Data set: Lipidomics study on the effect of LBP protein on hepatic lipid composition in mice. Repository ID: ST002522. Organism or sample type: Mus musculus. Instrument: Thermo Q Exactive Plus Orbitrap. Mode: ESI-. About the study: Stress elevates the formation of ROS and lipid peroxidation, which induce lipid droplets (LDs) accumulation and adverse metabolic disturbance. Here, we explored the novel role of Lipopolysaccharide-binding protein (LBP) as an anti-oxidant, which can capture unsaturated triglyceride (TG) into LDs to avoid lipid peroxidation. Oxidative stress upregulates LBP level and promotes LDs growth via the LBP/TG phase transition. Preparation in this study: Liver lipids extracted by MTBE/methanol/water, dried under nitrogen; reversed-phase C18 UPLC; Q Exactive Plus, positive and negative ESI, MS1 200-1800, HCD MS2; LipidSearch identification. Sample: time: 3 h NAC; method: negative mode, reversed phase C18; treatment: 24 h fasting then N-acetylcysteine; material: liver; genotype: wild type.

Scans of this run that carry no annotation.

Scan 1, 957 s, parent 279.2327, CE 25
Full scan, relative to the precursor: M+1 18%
#mz	Intensity
110.940	3
279.233	100

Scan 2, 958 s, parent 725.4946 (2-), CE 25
#mz	Intensity
78.667	3
86.364	2
90.128	2
110.350	2
122.789	2
144.890	3
152.995	18
181.241	2
229.968	4
279.233	100
280.237	19
281.248	80
282.252	10
283.263	6
301.230	3
345.709	3
415.224	24
416.229	5
417.242	11
484.225	2
725.500	9
1155.921	3

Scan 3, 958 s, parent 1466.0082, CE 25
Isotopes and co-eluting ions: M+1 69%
#mz	Intensity
78.958	32
152.995	55
169.944	12
279.231	100
281.247	37
415.224	35
697.483	26
711.498	17
1023.202	14
1106.118	16
1106.425	14
1465.991	41

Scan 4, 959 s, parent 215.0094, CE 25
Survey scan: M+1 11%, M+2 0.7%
#mz	Intensity
214.961	1
214.970	1
215.009	100
215.048	1
215.058	1
215.127	1

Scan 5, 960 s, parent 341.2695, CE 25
#mz	Intensity
75.008	100
167.962	21
194.160	19
209.782	16
239.041	47
280.757	16
281.088	65
283.265	40
297.244	56
301.232	99
329.719	15

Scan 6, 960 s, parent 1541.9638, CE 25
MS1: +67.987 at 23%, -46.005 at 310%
#mz	Intensity
98.273	19
107.913	15
126.226	19
231.287	26
234.726	16
264.544	17
276.503	19
279.232	43
281.246	30
282.619	18
348.477	17
384.250	17
415.227	30
474.788	22
566.337	17
658.386	20
1200.775	19
1310.783	24
1314.533	19
1473.979	100

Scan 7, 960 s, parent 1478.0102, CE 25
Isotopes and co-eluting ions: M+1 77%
#mz	Intensity
78.958	25
96.969	3
152.995	42
279.233	100
280.236	8
281.248	22
283.264	3
301.238	3
305.248	5
307.264	15
309.280	10
415.226	39
416.230	3
417.240	7
433.237	14
443.258	2
695.467	11
697.482	16
723.497	14
725.514	11
833.479	2
1478.011	37

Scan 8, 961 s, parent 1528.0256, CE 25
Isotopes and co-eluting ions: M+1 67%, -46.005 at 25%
#mz	Intensity
78.958	37
87.656	17
152.995	67
198.516	15
279.233	100
281.249	30
301.231	38
309.281	41
327.233	19
415.226	54
417.235	16
1528.017	65

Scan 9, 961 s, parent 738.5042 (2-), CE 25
#mz	Intensity
87.654	18
96.287	21
98.271	21
102.627	18
114.559	19
130.971	17
143.109	19
279.233	100
281.249	42
294.483	21
301.212	54
303.233	63
327.242	21
462.608	22
738.510	44
897.628	24
1054.231	28

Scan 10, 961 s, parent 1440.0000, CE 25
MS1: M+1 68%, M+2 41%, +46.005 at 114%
#mz	Intensity
77.908	22
78.958	40
80.928	24
87.972	23
152.995	46
230.768	24
279.233	100
281.249	76
415.226	45
519.624	27
697.477	30
704.725	27
756.535	26
1100.756	27
1268.543	31
1439.998	48

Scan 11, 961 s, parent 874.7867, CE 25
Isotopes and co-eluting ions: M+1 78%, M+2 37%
#mz	Intensity
128.981	31
132.108	29
279.232	100
499.751	29
506.580	34
575.511	30
742.611	34

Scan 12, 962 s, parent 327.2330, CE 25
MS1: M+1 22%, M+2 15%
#mz	Intensity
75.007	70
110.941	51
199.064	45
237.099	43
260.312	56
283.244	100
324.285	48

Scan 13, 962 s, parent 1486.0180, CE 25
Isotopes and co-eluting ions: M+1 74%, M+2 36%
#mz	Intensity
78.958	24
109.017	19
129.107	16
152.995	25
279.234	100
301.237	34
401.247	21
403.263	48
415.220	21
1486.001	44

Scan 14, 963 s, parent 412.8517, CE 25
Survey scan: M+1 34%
#mz	Intensity
127.103	68
301.219	100
306.882	84
339.204	80
356.862	91

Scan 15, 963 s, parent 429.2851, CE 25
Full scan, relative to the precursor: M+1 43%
#mz	Intensity
84.522	79
99.007	83
155.667	75
231.302	83
238.825	93
301.221	100

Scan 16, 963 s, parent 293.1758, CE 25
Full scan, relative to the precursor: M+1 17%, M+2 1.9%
#mz	Intensity
193.159	17
208.065	3
220.146	16
221.154	69
228.051	3
235.135	3
236.105	100
236.133	2
249.185	8
293.178	58

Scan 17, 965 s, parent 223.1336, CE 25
#mz	Intensity
115.920	10
146.897	18
161.885	23
162.892	47
179.107	43
181.123	33
190.887	28
223.134	100

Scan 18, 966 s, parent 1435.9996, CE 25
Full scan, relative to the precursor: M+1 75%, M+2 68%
#mz	Intensity
78.957	35
125.994	17
152.995	38
168.046	20
209.969	15
227.765	16
279.233	100
403.262	34
415.226	31
555.344	17
695.464	23
1435.981	37

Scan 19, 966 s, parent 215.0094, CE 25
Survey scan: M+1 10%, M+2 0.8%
#mz	Intensity
214.961	1
215.009	100
215.048	1
215.058	1
215.128	1

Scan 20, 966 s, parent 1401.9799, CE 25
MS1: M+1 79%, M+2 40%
#mz	Intensity
78.958	31
152.995	45
253.217	10
255.233	100
279.233	28
281.249	36
301.206	9
301.242	9
361.392	4
370.177	5
391.225	52
409.235	18
415.226	6
417.243	8
671.469	38
673.482	32
727.498	5
809.469	7
845.568	6
1016.139	6
1401.972	61

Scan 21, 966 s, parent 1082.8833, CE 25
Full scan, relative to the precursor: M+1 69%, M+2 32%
#mz	Intensity
113.023	52
144.841	30
182.924	28
215.857	29
255.234	51
595.806	28
605.620	40
618.584	77
780.636	100
798.645	93
859.788	31

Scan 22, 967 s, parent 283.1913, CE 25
#mz	Intensity
93.003	7
110.938	8
138.880	9
163.802	8
221.189	9
239.200	9
265.181	23
283.194	100

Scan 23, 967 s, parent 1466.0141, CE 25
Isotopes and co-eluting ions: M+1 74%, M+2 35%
#mz	Intensity
78.958	24
133.926	16
152.994	36
261.285	16
279.233	100
281.249	37
295.265	23
301.224	18
415.227	45
697.481	24
1157.696	19
1426.312	19

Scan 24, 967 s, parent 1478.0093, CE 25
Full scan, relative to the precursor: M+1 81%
#mz	Intensity
78.958	24
96.968	3
152.995	43
279.233	100
280.236	10
281.248	23
283.263	7
305.249	4
307.265	15
309.281	7
415.226	40
416.229	4
417.239	7
433.236	15
443.257	3
695.462	10
696.474	3
697.480	13
723.499	15
725.510	9
833.471	3
1478.009	45

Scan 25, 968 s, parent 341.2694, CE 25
#mz	Intensity
75.008	100
239.041	44
281.087	61
283.265	38
297.244	93
299.096	26
301.212	65

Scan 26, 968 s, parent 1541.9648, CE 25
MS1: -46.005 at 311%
#mz	Intensity
98.069	31
98.262	33
110.930	32
144.889	32
152.993	35
169.391	31
1473.968	100

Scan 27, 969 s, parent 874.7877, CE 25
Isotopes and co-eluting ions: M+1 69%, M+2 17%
#mz	Intensity
78.106	10
281.248	100
301.226	16
394.681	11
590.765	11

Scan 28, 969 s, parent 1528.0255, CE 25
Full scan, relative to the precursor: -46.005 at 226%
#mz	Intensity
78.958	15
83.188	13
152.995	50
155.609	13
214.182	18
234.703	15
258.240	14
279.232	36
301.227	100
415.226	26
449.267	16
484.601	18
500.665	15
1190.239	17
1528.012	38

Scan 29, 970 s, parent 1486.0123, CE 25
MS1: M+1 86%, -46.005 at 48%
#mz	Intensity
78.958	39
95.011	15
103.143	18
144.901	21
152.996	33
218.104	17
279.233	100
281.249	28
403.263	80
415.226	41
421.279	20
433.242	19
674.911	20
697.476	31
731.493	18
1058.384	22

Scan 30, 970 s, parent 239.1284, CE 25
#mz	Intensity
102.956	40
151.112	22
195.138	100
206.940	16
234.024	15
239.129	65

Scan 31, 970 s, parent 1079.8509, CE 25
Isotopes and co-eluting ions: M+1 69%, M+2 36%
#mz	Intensity
76.065	34
126.161	30
132.057	33
231.284	40
255.236	38
280.116	27
403.355	44
823.608	80
1079.848	100

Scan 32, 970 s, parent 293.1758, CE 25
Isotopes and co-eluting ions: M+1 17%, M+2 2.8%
#mz	Intensity
127.075	2
149.856	1
192.116	2
193.160	16
208.064	6
220.146	15
221.129	3
221.154	76
236.077	2
236.105	100
249.185	9
251.237	1
293.178	61

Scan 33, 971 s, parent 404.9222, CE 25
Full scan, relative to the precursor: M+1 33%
#mz	Intensity
164.007	23
168.044	24
202.928	100
301.237	51
331.269	29
394.315	28

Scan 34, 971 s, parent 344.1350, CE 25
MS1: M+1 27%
#mz	Intensity
128.009	56
208.063	74
209.143	49
227.113	100
301.206	70

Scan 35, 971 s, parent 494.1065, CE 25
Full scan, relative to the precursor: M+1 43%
#mz	Intensity
150.977	29
202.954	26
231.291	40
283.995	27
456.130	32
458.130	100
494.106	50

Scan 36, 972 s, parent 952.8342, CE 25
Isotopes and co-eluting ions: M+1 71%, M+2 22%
#mz	Intensity
197.201	15
246.210	13
272.946	14
279.233	100
301.242	27
673.910	13
723.449	14
749.685	14

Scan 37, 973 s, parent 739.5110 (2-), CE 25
#mz	Intensity
98.268	12
126.211	10
148.635	9
152.995	19
279.233	100
280.236	28
281.247	61
282.250	13
301.199	27
301.242	38
307.264	23
309.279	38
415.229	22
688.568	11
725.420	11
739.504	23
1197.810	10

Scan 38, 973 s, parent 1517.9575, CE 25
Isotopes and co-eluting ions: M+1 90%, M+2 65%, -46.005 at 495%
#mz	Intensity
81.636	45
92.083	48
104.139	54
211.261	51
279.233	100
291.790	51
301.224	54
344.469	48
606.497	56
840.713	53

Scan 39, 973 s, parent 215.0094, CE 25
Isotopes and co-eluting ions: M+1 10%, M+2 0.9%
#mz	Intensity
182.860	1
215.009	100

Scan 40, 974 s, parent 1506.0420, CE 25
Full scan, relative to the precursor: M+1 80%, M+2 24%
#mz	Intensity
78.958	28
98.267	18
104.926	16
126.827	16
127.898	17
135.339	15
152.996	54
195.428	16
203.545	15
208.539	16
244.485	15
279.232	100
281.246	25
301.226	67
307.265	25
309.282	26
390.156	17
415.227	43
433.239	19
717.118	16
1041.589	22

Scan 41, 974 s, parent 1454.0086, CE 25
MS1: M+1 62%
#mz	Intensity
78.958	38
152.995	66
255.232	11
279.233	100
280.237	21
281.248	88
282.253	12
283.264	17
301.237	10
307.264	6
391.226	6
415.225	35
416.230	10
417.241	33
419.257	9
433.235	13
435.251	7
697.482	35
698.481	14
699.496	33
701.506	6
1454.005	65

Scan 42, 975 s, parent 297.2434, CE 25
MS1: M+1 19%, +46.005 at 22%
#mz	Intensity
112.983	3
183.815	3
297.243	100

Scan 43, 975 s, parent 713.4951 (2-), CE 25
#mz	Intensity
77.965	5
78.677	6
87.662	7
97.031	5
120.628	5
126.231	6
152.995	19
153.638	5
168.061	6
231.113	6
234.728	5
255.232	47
279.233	57
280.235	7
281.249	100
282.251	16
391.228	12
415.226	15
417.244	8
581.368	7
761.952	6

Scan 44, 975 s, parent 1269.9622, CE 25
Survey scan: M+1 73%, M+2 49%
#mz	Intensity
168.055	28
176.960	23
264.732	27
279.234	100
792.992	32
1269.976	32

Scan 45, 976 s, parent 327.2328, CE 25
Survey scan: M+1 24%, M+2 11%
#mz	Intensity
75.008	24
127.069	17
144.903	17
167.064	16
283.243	51
301.213	100

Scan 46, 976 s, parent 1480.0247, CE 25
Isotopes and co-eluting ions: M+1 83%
#mz	Intensity
78.958	32
152.995	57
208.019	6
279.233	100
280.238	12
281.248	38
283.264	8
307.264	16
309.280	22
362.123	8
415.226	31
416.231	6
417.241	16
433.233	14
445.268	7
697.486	20
699.505	8
713.343	6
725.514	22
1480.025	54

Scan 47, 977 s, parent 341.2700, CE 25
#mz	Intensity
75.008	100
118.029	16
137.083	17
144.900	18
239.040	35
272.211	15
281.088	27
283.265	28
297.243	74
301.205	28
301.237	22
341.271	33

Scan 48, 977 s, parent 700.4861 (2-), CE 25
#mz	Intensity
118.208	20
166.869	20
170.923	22
255.233	95
279.232	68
281.249	100
301.222	84
362.436	23
391.226	30
407.971	22
681.634	27
700.482	31

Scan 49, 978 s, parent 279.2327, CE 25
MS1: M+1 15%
#mz	Intensity
253.995	2
279.233	100

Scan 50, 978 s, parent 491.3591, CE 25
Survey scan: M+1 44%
#mz	Intensity
90.052	100
203.070	76
212.822	70
352.692	91
435.368	85
467.406	84

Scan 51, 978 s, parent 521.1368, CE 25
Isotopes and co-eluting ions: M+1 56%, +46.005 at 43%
#mz	Intensity
100.882	32
140.936	32
231.291	39
261.958	29
479.089	100

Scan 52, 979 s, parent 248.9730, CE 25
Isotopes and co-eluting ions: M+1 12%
#mz	Intensity
112.985	4
248.973	100

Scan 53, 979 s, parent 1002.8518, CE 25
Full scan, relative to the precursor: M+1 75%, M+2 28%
#mz	Intensity
283.242	30
301.209	61
327.233	100
406.796	27

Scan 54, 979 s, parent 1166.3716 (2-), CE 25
#mz	Intensity
76.203	14
93.918	13
118.141	16
152.995	18
215.600	15
255.232	25
279.233	53
281.248	100
282.253	34
291.123	14
301.207	31
681.196	16
1513.175	16
1941.201	18

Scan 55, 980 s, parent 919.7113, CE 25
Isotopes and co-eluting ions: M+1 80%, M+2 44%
#mz	Intensity
95.888	33
144.896	29
156.970	29
227.806	35
244.752	33
275.779	29
287.140	30
356.777	26
741.609	100
904.924	34

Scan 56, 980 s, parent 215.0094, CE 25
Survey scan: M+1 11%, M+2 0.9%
#mz	Intensity
214.961	1
215.009	100
215.048	1
215.059	1
215.128	1

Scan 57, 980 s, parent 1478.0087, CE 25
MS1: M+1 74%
#mz	Intensity
78.958	26
110.939	5
118.157	4
152.995	46
279.233	100
280.237	14
281.248	22
283.264	6
305.248	4
307.264	15
309.279	9
415.225	36
416.230	5
417.237	7
433.237	13
443.251	4
695.462	13
697.482	13
723.500	16
725.515	8
1110.543	4
1478.016	43

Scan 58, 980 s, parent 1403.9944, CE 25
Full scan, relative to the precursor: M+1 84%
#mz	Intensity
78.958	27
152.995	49
255.232	100
281.248	71
301.223	17
391.225	69
409.237	21
417.243	6
502.415	5
553.707	5
673.483	72
809.478	10
1090.208	6
1403.995	62

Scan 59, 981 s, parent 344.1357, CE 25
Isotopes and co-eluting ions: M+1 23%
#mz	Intensity
86.962	100
111.885	77
188.852	83
230.010	91
300.005	89

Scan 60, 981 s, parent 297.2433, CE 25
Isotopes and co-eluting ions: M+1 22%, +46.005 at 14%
#mz	Intensity
110.023	3
297.243	100

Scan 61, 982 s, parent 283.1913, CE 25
#mz	Intensity
87.107	9
215.008	14
221.191	12
239.203	13
265.180	15
283.194	100

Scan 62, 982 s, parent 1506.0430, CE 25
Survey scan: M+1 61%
#mz	Intensity
81.070	33
86.681	33
107.424	33
152.995	93
279.233	100
301.195	59
301.235	100
372.255	37
415.225	44
459.372	43
1506.034	77

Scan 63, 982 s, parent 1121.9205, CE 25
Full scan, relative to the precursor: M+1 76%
#mz	Intensity
281.250	24
301.199	22
301.232	37
353.094	18
497.220	19
779.638	42
1061.900	100
